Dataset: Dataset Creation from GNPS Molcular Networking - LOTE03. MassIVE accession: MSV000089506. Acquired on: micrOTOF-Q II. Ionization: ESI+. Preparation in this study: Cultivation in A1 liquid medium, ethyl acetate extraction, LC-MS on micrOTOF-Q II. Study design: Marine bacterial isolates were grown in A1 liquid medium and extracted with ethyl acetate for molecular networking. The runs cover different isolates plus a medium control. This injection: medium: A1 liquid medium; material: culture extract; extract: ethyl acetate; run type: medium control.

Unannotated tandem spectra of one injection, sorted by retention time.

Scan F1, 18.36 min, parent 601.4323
peaks:
  291.2415: 999
  382.3089: 956
  333.1998: 826
  599.3572: 813
  396.3303: 664
  349.2155: 658
  355.2502: 639
  114.0981: 577
  584.2879: 565
  345.1485: 540
  293.2189: 490
  373.2913: 472
  397.3316: 472
  329.1698: 453
  583.3243: 441
  415.2360: 434
  319.1187: 428
  334.2300: 428

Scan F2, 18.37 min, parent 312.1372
peaks:
  266.1287: 999
  312.1340: 343
  295.0625: 236
  267.1327: 186
  275.2003: 49
  140.0552: 38
  105.0637: 31
  167.0634: 29
  296.0606: 19
  293.2068: 18
  168.0660: 16
  119.0720: 15
  268.1313: 15
  95.0703: 14
  107.0868: 12
  118.0616: 12
  91.0505: 12
  277.1484: 12

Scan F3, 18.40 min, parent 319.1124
peaks:
  301.0974: 999
  273.1207: 699
  140.0567: 672
  95.0764: 653
  271.0944: 566
  105.0793: 526
  301.2115: 513
  302.1961: 486
  303.2042: 480
  317.2015: 460
  274.1080: 426
  118.0733: 353
  275.9200: 353
  283.2006: 333
  111.1160: 326
  116.0688: 326
  175.0946: 326
  272.1528: 320

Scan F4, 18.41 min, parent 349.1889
peaks:
  347.2520: 999
  295.2169: 856
  331.2083: 838
  118.0610: 816
  284.2277: 781
  277.2111: 672
  293.0874: 626
  106.0713: 460
  109.1069: 442
  91.0465: 431
  306.2133: 431
  278.2097: 408
  306.0714: 396
  132.1004: 356
  257.0633: 322
  261.1154: 316
  320.2244: 316
  107.0821: 293

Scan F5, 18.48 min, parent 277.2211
peaks:
  105.0642: 999
  120.0777: 424
  131.0687: 388
  95.0802: 316
  243.1221: 309
  252.1443: 295
  110.0648: 280
  260.1916: 280
  262.1927: 273
  107.0535: 266
  118.0219: 266
  149.0482: 266
  158.0928: 259
  115.0645: 230
  133.0303: 223
  259.2045: 223
  84.0160: 201
  182.1054: 201

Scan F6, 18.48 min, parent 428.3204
peaks:
  428.3203: 999
  400.3229: 630
  401.3306: 193
  355.2727: 74
  373.2761: 50
  356.2573: 39
  382.3193: 37
  426.3055: 29
  107.0842: 28
  400.6753: 23
  402.3380: 20
  105.0768: 19
  374.2726: 18
  347.2954: 18
  285.1861: 16
  375.2372: 16
  328.1218: 16
  357.2189: 15

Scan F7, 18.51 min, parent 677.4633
peaks:
  364.2593: 999
  347.2464: 589
  319.2071: 568
  335.2189: 548
  504.3467: 467
  365.2452: 290
  677.4559: 286
  348.2458: 284
  371.2418: 248
  333.2040: 215
  320.2133: 210
  351.1926: 193
  366.2540: 178
  367.1839: 155
  349.1683: 148
  363.2307: 134
  505.3551: 133
  277.2116: 121

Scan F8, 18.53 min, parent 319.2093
peaks:
  95.0835: 999
  317.1461: 906
  317.3296: 784
  301.2137: 672
  109.0964: 616
  271.7384: 514
  285.1991: 495
  256.2466: 476
  105.0878: 439
  94.0684: 420
  97.0607: 420
  262.1068: 420
  273.2180: 420
  96.0871: 411
  111.1202: 392
  93.0495: 383
  145.0905: 383
  309.1790: 383

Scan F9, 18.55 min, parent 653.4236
peaks:
  335.2223: 999
  341.1867: 892
  333.2049: 323
  336.2320: 263
  319.2000: 239
  342.1940: 175
  382.2109: 135
  334.2143: 124
  343.1782: 73
  320.2056: 70
  339.2459: 63
  293.2223: 56
  321.1842: 51
  266.1292: 49
  651.3686: 46
  337.2538: 45
  357.1923: 44
  331.1860: 42

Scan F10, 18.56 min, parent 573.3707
peaks:
  573.3770: 999
  555.3659: 44
  571.3735: 26
  556.3481: 24
  557.3415: 17
  356.2288: 16
  319.1978: 16
  181.0696: 15
  522.2650: 13
  409.3359: 13
  317.1317: 13
  315.1904: 12
  558.3218: 12
  91.0526: 11
  446.2476: 11
  387.1875: 11
  359.2460: 11
  541.3047: 11

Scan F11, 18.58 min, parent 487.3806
peaks:
  487.3786: 999
  470.3601: 197
  335.2865: 133
  136.0673: 111
  471.3611: 75
  485.2798: 71
  452.3609: 54
  434.3451: 52
  453.3717: 44
  352.3322: 40
  469.2760: 30
  378.1967: 29
  336.3073: 28
  350.1714: 27
  425.2900: 25
  455.2757: 23
  289.2172: 23
  282.1306: 22

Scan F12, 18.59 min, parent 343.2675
peaks:
  291.1960: 999
  325.2502: 316
  309.2236: 278
  98.9852: 238
  330.0797: 222
  341.2943: 206
  310.2310: 190
  341.1894: 180
  105.0663: 170
  307.2205: 170
  287.0484: 128
  326.2307: 128
  329.1779: 106
  284.1021: 102
  333.2072: 102
  97.0578: 100
  95.0813: 96
  259.1609: 96
